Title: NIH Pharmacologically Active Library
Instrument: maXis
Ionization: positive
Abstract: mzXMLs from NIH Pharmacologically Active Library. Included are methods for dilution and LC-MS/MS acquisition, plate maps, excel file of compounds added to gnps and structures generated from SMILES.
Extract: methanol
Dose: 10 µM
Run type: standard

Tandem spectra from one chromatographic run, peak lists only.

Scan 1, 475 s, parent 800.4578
797.5394 9
480.2945 8
342.1551 10
218.0572 13
217.0559 20
215.0603 61
180.0939 15
136.1150 9
129.1089 15
128.1046 100

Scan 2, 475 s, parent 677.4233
677.4271 100
675.4758 35
617.3955 69
565.3008 67
551.3247 56
538.3834 37
537.3961 72
505.2715 46
279.0829 36
251.0877 38

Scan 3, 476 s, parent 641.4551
581.4208 34
529.3220 29
478.3138 34
477.3151 100
317.1862 48
283.2566 32
280.1607 27
278.1402 70
189.1179 34
153.0522 32

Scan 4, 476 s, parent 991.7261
538.3859 8
537.3906 18
479.3319 10
478.3220 33
477.3152 100
417.2969 4
366.1959 5
365.1923 10
171.0610 9
153.0519 14

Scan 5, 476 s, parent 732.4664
732.4637 100
687.4566 35
672.4556 43
621.3195 32
477.3165 36
389.1701 38
306.1556 35
288.1549 40
272.1510 33
133.1084 40

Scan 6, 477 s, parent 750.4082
747.4960 4
712.3798 18
711.3788 46
710.3806 41
709.3777 100
696.3503 5
695.3444 12
694.3516 9
693.3474 19
653.3140 4

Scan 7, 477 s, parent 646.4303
646.4245 100
644.3983 45
589.3983 26
586.4007 58
584.4061 33
280.1539 25
263.1461 24
244.1287 36
188.1472 24
147.1142 27

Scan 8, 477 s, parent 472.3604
235.0498 17
172.0706 12
171.0633 29
154.0556 22
153.0525 100
135.0434 28
127.0635 12
125.0597 74
107.0476 22
97.0678 12

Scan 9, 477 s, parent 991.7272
538.3914 8
537.3925 26
479.3181 16
478.3182 52
477.3137 100
366.1906 6
365.1949 7
305.1662 6
171.0632 8
153.0533 12

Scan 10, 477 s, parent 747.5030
747.4973 9
711.3741 26
710.3828 38
709.3777 100
695.3463 6
694.3531 6
693.3469 21
251.0869 5

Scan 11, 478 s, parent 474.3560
474.3539 100
417.2927 23
365.1962 38
362.2272 42
253.0677 18
171.0636 34
153.0544 88
135.0434 17
125.0583 43
107.0443 21

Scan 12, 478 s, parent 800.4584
796.5195 8
537.3845 11
343.1571 9
342.1594 18
217.0596 28
216.0612 14
215.0607 48
180.0930 17
129.1096 10
128.1057 100

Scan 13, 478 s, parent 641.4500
641.4422 26
639.4022 51
529.3217 19
478.3234 25
477.3120 100
472.2627 22
365.1888 43
317.1866 19
270.1455 20
235.0574 19

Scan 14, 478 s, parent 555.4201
500.3613 20
448.2691 26
445.2929 28
392.2806 53
391.2790 100
290.0475 18
279.1497 31
252.1203 22
236.1265 52
206.1113 30

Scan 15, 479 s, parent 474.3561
474.3510 100
363.2365 19
362.2276 90
361.1941 15
360.2208 15
305.1305 19
249.0664 47
171.0571 19
153.0551 16
125.0580 17

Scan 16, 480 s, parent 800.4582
414.2584 15
413.2637 55
342.1625 20
301.1362 10
217.0558 30
216.0670 13
215.0593 50
179.0795 10
129.1102 13
128.1064 100

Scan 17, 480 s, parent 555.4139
555.4138 74
415.2697 64
334.1254 100
313.1844 63
236.2448 65
216.0840 60
203.0332 65
162.1241 62
149.0555 72
102.8583 62

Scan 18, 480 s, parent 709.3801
707.4506 100
693.3226 71
642.7313 67
537.3893 85
503.2459 73
496.2706 78
324.8409 63
240.1661 62
191.1917 92
86.9808 64

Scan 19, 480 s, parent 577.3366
575.3768 35
507.0887 30
445.2764 29
292.2841 35
291.1623 31
240.9590 100
211.0965 34
186.0880 32
171.8558 32
144.0845 28

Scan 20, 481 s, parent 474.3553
474.3587 40
472.3373 17
362.2268 39
361.1905 78
360.2010 20
306.1268 17
305.1286 65
250.0690 17
249.0667 100
173.0347 16

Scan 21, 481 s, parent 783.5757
495.2614 5
415.2807 5
414.2671 17
413.2631 64
394.2968 34
393.2957 100
391.2756 5
301.1398 11
171.0080 7
122.0950 5

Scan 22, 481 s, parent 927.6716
539.3903 12
538.3937 29
537.3940 100
414.2688 4
413.2649 6

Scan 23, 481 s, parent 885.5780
497.3051 5
496.3018 25
495.2973 100
414.2668 6
413.2622 18
301.1387 8

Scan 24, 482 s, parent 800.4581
414.2692 20
413.2663 100
301.1404 16

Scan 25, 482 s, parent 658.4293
658.4295 100
599.4097 11
598.4023 15
546.3038 13
486.2804 13
292.1539 30
274.1418 22
256.1308 12
246.1480 22
228.1374 18

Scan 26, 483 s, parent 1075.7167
688.4402 5
687.4430 16
686.4403 59
685.4361 100
414.2775 9
413.2662 50
301.1393 7

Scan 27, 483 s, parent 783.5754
495.2612 9
415.2751 10
414.2686 33
413.2645 100
393.2959 14
392.2854 30
391.2803 90
301.1404 20
124.0831 7
122.0960 16

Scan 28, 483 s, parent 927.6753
924.0281 5
661.4881 5
539.3876 9
538.3940 25
537.3926 100
503.3456 5
413.2674 14
305.1571 5
266.1408 4
238.9915 6

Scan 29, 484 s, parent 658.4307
658.4287 100
546.3036 36
495.2667 32
486.2798 27
292.1537 42
274.1419 28
256.1326 23
246.1472 41
228.1376 40
201.1235 26

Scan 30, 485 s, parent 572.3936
572.3885 100
512.3687 26
461.2659 16
460.2660 38
400.2449 31
266.1367 15
248.1265 39
220.1299 15
202.1221 32
175.1097 18

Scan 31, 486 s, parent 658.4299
658.4247 96
495.2670 100
442.1808 44
439.1998 55
383.1358 54
327.0703 48
292.1472 71
275.1506 43
274.1436 62
256.1317 48

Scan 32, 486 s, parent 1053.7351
687.4259 22
686.4339 54
685.4361 100
615.1976 13
508.0206 12
417.7795 12
391.2747 21
380.7234 14
226.9458 18
155.0682 14

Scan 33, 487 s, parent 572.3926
572.3887 100
512.3656 23
486.3511 23
461.2917 30
460.2642 69
400.2459 28
266.1350 18
248.1275 62
202.1204 28
175.1056 24

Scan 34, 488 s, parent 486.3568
486.3523 100
375.2320 20
374.2267 65
367.0889 4
303.1790 4
267.0828 4
265.0359 4
262.1075 17
204.1723 4
185.0443 4

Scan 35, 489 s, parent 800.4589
686.4331 13
342.1601 19
217.0574 16
215.0618 57
180.0921 13
158.9629 14
138.1058 18
137.1078 25
136.1114 52
128.1062 100

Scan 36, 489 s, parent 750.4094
712.3802 25
711.3787 57
710.3841 45
709.3788 100
695.3480 10
694.3471 8
693.3484 20

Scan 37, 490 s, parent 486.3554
484.2553 75
428.2391 85
373.1999 85
343.3052 100
305.0900 86
184.8910 73
168.0750 85
167.0686 78
128.9552 76
122.0656 81

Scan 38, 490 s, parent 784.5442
663.4500 5
607.3912 7
551.3269 17
495.2614 22
439.1997 11
125.0891 5
124.0868 22
123.0956 13
122.0958 100
107.0731 7

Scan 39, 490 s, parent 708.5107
705.4547 19
663.4540 26
607.3873 60
552.3130 27
551.3249 100
496.2673 20
495.2641 73
440.2005 23
439.2045 49
383.1402 29

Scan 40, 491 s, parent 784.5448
607.3870 10
551.3257 9
496.2639 6
495.2653 8
439.2055 6
124.0863 17
123.0947 19
122.0967 100
107.0697 4

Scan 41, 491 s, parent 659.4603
659.4592 30
607.3917 33
551.3256 84
496.2705 23
495.2630 100
439.2009 83
383.1387 87
327.0763 20
307.1048 19
223.1428 10

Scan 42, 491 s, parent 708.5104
664.4614 29
663.4432 55
607.3911 100
552.3314 55
551.3290 91
496.2668 68
495.2656 90
440.2118 55
439.2033 94
383.1329 29

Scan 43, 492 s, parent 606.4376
606.4294 100
603.4121 81
495.3015 63
412.1407 58
276.1588 86
258.1483 91
234.1460 75
217.1227 76
189.1286 67
131.0888 58

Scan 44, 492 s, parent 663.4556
607.3881 14
552.3322 20
551.3293 53
496.2679 32
495.2646 100
440.2054 19
439.2007 56
384.1446 15
383.1391 47
327.0760 28

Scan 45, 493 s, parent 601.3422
601.3381 87
599.3621 83
561.3527 100
453.3312 78
322.1565 78
271.2334 80
216.1371 85
202.1016 75
181.0724 93
144.9006 73

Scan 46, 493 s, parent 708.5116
693.3655 27
688.4786 31
608.3893 44
607.3865 100
552.3367 29
551.3275 63
495.2658 98
440.2049 36
439.2045 62
383.1364 48

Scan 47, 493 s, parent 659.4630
659.4586 9
607.3903 14
552.3314 10
551.3294 56
496.2661 13
495.2655 100
439.2021 60
384.1418 12
383.1404 58
327.0761 23

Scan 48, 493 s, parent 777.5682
777.5656 100
775.5410 11
725.4743 10
607.3831 21
528.3514 10
495.2699 19
444.3033 10
439.2018 14
118.0703 10
114.0908 13

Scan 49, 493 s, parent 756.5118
714.3757 8
713.3839 34
712.3802 100
711.3822 38
696.3460 22
695.3490 10
686.4352 11
685.4283 17
387.2167 7
94.0642 31

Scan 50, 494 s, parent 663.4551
661.4625 13
552.3281 23
551.3262 44
496.2662 33
495.2645 100
440.2046 28
439.2030 73
384.1414 18
383.1403 74
327.0764 34

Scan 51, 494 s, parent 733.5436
733.5400 100
720.3820 11
688.4427 12
662.4510 8
650.2924 10
647.4293 13
591.3817 7
439.2116 14
293.1355 7
129.9903 6

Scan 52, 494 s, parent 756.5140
713.3830 38
712.3804 100
711.3784 25
697.3517 11
696.3439 24
695.3520 12
686.4354 29
685.4287 24
656.3150 10
94.0648 15

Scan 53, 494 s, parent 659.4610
607.3885 20
552.3300 8
551.3239 56
549.3281 8
496.2661 7
495.2628 100
439.1998 71
383.1387 52
327.0768 29
251.0414 11

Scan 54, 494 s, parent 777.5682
777.5695 100
663.4572 41
607.3911 43
552.3223 25
551.3217 25
495.2674 46
444.3026 21
357.2404 21
255.2336 24
114.0909 41

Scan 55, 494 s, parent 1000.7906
665.4576 13
664.4534 33
663.4509 65
608.3916 26
607.3892 68
552.3270 26
551.3279 72
496.2662 26
495.2638 100
439.2021 21

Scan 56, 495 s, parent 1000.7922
665.4573 10
664.4548 33
663.4498 65
608.3914 32
607.3873 85
552.3289 32
551.3264 73
496.2669 32
495.2630 100
439.2013 28

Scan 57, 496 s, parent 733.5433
733.5444 100
731.4939 24
720.3753 19
712.4816 19
692.9179 20
689.4504 25
688.4579 38
647.4174 39
477.1634 18
219.0694 18

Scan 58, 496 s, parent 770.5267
686.4274 18
685.4265 53
682.0889 12
607.3798 14
495.2592 15
302.1832 11
255.1600 10
113.0655 10
109.0768 28
108.0803 100

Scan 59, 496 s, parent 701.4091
362.3172 43
361.3173 43
360.3221 100
359.0278 54
356.0720 58
300.0573 46
285.0110 78
225.0392 47
223.0612 49
207.0321 66

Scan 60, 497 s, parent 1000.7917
664.4536 28
663.4513 68
608.3928 29
607.3887 77
552.3287 32
551.3264 70
497.2651 9
496.2670 36
495.2643 100
439.2008 29
